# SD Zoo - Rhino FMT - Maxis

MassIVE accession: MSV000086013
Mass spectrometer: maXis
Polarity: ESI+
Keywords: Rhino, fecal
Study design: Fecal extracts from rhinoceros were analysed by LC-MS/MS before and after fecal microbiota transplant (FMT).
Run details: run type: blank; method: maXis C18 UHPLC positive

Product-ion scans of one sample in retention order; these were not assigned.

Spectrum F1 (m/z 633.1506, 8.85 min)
weak, below 8%: m/z 137.057	181.083	195.102	295.156	311.153	325.163	329.156	357.068
medium, 8-33%: m/z 123.041
strong, above 33% of base peak: m/z 633.150

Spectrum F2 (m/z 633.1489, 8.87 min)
weak, below 8%: m/z 181.086	197.078	237.112	253.137	271.115	327.138	329.155	631.341
medium, 8-33%: m/z 123.042
strong, above 33% of base peak: m/z 633.149

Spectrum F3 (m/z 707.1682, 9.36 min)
weak, below 8%: m/z 123.045	137.057	184.888	195.100	216.924	237.112	255.118	329.156	705.383
strong, above 33% of base peak: m/z 707.170

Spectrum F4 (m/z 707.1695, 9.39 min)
weak, below 8%: m/z 123.040	195.098	237.117	253.104	267.121	295.151	311.151	385.182
medium, 8-33%: m/z 137.058
strong, above 33% of base peak: m/z 707.165

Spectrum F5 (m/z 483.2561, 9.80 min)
medium, 8-33%: m/z 193.085	195.099	235.131	483.260
strong, above 33% of base peak: m/z 123.042	179.068	181.084	209.079	237.109	295.151

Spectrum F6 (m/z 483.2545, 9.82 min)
medium, 8-33%: m/z 223.096
strong, above 33% of base peak: m/z 123.043	179.068	181.085	193.084	195.100	209.079	235.131	237.111	295.154

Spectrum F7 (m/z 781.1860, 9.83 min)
medium, 8-33%: m/z 123.042	181.082	195.101	223.096	226.953	237.112	267.118	295.153	779.390
strong, above 33% of base peak: m/z 781.187

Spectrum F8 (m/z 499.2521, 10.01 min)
medium, 8-33%: m/z 197.081	209.079
strong, above 33% of base peak: m/z 123.043	137.058	179.068	181.084	195.099	237.110	251.127	295.153

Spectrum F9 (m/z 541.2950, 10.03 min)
medium, 8-33%: m/z 235.131	251.125
strong, above 33% of base peak: m/z 123.042	137.057	181.082	195.100	209.078	237.110	295.155	541.300

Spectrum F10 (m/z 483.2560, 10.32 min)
medium, 8-33%: m/z 179.067	293.137	483.255
strong, above 33% of base peak: m/z 123.042	181.084	195.101	235.132	237.111	251.126	295.152

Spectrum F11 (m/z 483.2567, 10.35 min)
medium, 8-33%: m/z 209.077	251.125
strong, above 33% of base peak: m/z 123.042	179.070	181.084	195.099	235.133	237.110	295.153	483.259

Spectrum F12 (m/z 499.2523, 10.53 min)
strong, above 33% of base peak: m/z 123.042	137.058	179.069	181.083	195.099	197.077	235.129	237.110	251.125	295.153

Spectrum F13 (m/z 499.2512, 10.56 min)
strong, above 33% of base peak: m/z 90.977	123.042	137.057	179.067	181.084	193.084	195.100	237.111	251.125	295.151

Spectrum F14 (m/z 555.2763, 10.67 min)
strong, above 33% of base peak: m/z 123.042	137.057	179.068	181.083	195.099	197.078	226.952	237.109	251.125	295.153

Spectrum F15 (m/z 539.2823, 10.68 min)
strong, above 33% of base peak: m/z 123.043	181.083	193.083	195.101	209.080	237.110	251.125	295.152	351.177	539.280

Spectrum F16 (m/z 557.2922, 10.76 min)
strong, above 33% of base peak: m/z 123.043	181.084	195.098	197.079	209.078	237.111	251.126	295.153	311.147	557.294

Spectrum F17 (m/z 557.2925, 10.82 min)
strong, above 33% of base peak: m/z 123.042	137.056	179.068	181.084	195.100	197.079	237.111	295.153	309.169	311.147

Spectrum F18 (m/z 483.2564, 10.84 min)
medium, 8-33%: m/z 179.069	181.084	193.084	235.131	481.277	483.259
strong, above 33% of base peak: m/z 123.042	195.100	237.111	295.151

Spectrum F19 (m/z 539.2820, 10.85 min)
medium, 8-33%: m/z 179.069	193.084	209.078	235.128	251.124
strong, above 33% of base peak: m/z 123.042	181.085	195.099	237.111	295.152

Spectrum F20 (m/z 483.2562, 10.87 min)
medium, 8-33%: m/z 235.129
strong, above 33% of base peak: m/z 123.042	137.057	179.068	181.084	195.100	237.110	251.126	295.152	483.252

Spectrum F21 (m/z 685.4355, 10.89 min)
weak, below 8%: m/z 123.041	137.057	181.085	195.099	197.078	226.953	237.111	323.149	369.184
strong, above 33% of base peak: m/z 685.436

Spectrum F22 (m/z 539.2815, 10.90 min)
medium, 8-33%: m/z 179.069	200.953
strong, above 33% of base peak: m/z 123.042	181.084	195.098	237.110	251.127	295.151	351.177	539.283

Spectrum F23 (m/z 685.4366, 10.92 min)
weak, below 8%: m/z 123.043	137.057	181.085	237.111	255.124	295.155	329.156	369.189	385.186
strong, above 33% of base peak: m/z 685.437

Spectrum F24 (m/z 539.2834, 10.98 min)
medium, 8-33%: m/z 223.096	235.130	539.283
strong, above 33% of base peak: m/z 123.042	137.057	181.084	195.100	237.111	251.128	295.151

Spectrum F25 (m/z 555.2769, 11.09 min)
strong, above 33% of base peak: m/z 123.043	137.059	181.083	193.084	195.100	216.923	237.110	251.124	255.121	295.152

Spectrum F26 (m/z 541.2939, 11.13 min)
strong, above 33% of base peak: m/z 123.042	181.083	195.098	197.079	235.131	237.109	251.127	295.152	311.146	541.299

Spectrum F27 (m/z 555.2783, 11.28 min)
medium, 8-33%: m/z 179.066	179.105	193.083
strong, above 33% of base peak: m/z 123.043	137.058	181.084	195.100	223.096	237.110	295.152

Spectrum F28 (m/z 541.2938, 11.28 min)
strong, above 33% of base peak: m/z 123.042	181.084	195.100	209.078	235.131	237.110	282.280	283.281	295.154	353.195

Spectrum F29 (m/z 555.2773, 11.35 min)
strong, above 33% of base peak: m/z 123.042	179.067	181.084	195.100	197.079	235.131	237.112	251.127	267.120	295.153

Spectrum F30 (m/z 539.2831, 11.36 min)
medium, 8-33%: m/z 179.070	181.083	235.130	283.285	351.181
strong, above 33% of base peak: m/z 123.041	195.100	237.111	282.280	295.154

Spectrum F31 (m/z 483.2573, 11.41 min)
medium, 8-33%: m/z 163.073	179.069	181.085	235.132	353.192	483.256
strong, above 33% of base peak: m/z 123.042	195.100	237.111	295.152

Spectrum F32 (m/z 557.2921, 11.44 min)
strong, above 33% of base peak: m/z 123.042	137.057	181.085	195.099	197.079	223.094	237.111	251.124	295.152	555.280

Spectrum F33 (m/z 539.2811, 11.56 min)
medium, 8-33%: m/z 293.173	351.177	539.284
strong, above 33% of base peak: m/z 123.042	181.084	195.101	237.110	282.279	295.151	537.262

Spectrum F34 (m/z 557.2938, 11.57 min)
strong, above 33% of base peak: m/z 123.042	137.058	158.965	181.083	193.083	195.101	237.110	295.153	311.150	557.292

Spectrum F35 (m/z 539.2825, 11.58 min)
medium, 8-33%: m/z 179.068	351.179
strong, above 33% of base peak: m/z 123.042	181.085	195.099	235.130	237.111	251.127	282.279	295.151

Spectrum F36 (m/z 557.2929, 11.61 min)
strong, above 33% of base peak: m/z 123.042	137.058	181.084	195.099	197.078	237.111	251.127	255.120	295.153	557.289

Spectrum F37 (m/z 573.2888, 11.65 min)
strong, above 33% of base peak: m/z 123.043	137.058	179.068	181.084	195.099	197.079	237.110	295.153	311.149	329.156

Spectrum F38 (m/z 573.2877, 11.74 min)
medium, 8-33%: m/z 211.094	311.147
strong, above 33% of base peak: m/z 123.042	181.084	195.099	197.081	209.079	237.109	267.120	295.151

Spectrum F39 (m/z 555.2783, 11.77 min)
medium, 8-33%: m/z 267.118
strong, above 33% of base peak: m/z 123.042	137.058	181.084	195.099	197.078	237.110	251.126	295.151	309.168

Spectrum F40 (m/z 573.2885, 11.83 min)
strong, above 33% of base peak: m/z 123.042	137.059	181.085	195.099	197.079	237.109	255.122	295.155	311.148	329.160

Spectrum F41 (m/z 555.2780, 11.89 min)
medium, 8-33%: m/z 197.080	209.079
strong, above 33% of base peak: m/z 123.042	181.085	193.084	195.100	237.110	251.125	295.151	311.148

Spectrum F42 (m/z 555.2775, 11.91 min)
strong, above 33% of base peak: m/z 123.042	181.085	193.085	195.099	209.080	237.110	251.125	267.121	295.153	553.294

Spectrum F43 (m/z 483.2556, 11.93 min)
medium, 8-33%: m/z 251.125
strong, above 33% of base peak: m/z 123.042	179.068	181.083	195.100	223.096	235.131	237.111	295.151	483.257

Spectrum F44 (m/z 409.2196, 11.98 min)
medium, 8-33%: m/z 123.043	195.098	205.046	221.114	223.094	407.204
strong, above 33% of base peak: m/z 179.068	237.110	351.177	409.219

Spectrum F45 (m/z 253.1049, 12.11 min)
weak, below 8%: m/z 167.995
medium, 8-33%: m/z 194.086	195.099	212.242	251.125
strong, above 33% of base peak: m/z 193.084

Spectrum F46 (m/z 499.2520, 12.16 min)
weak, below 8%: m/z 184.888	252.879
strong, above 33% of base peak: m/z 90.977	158.964	226.950
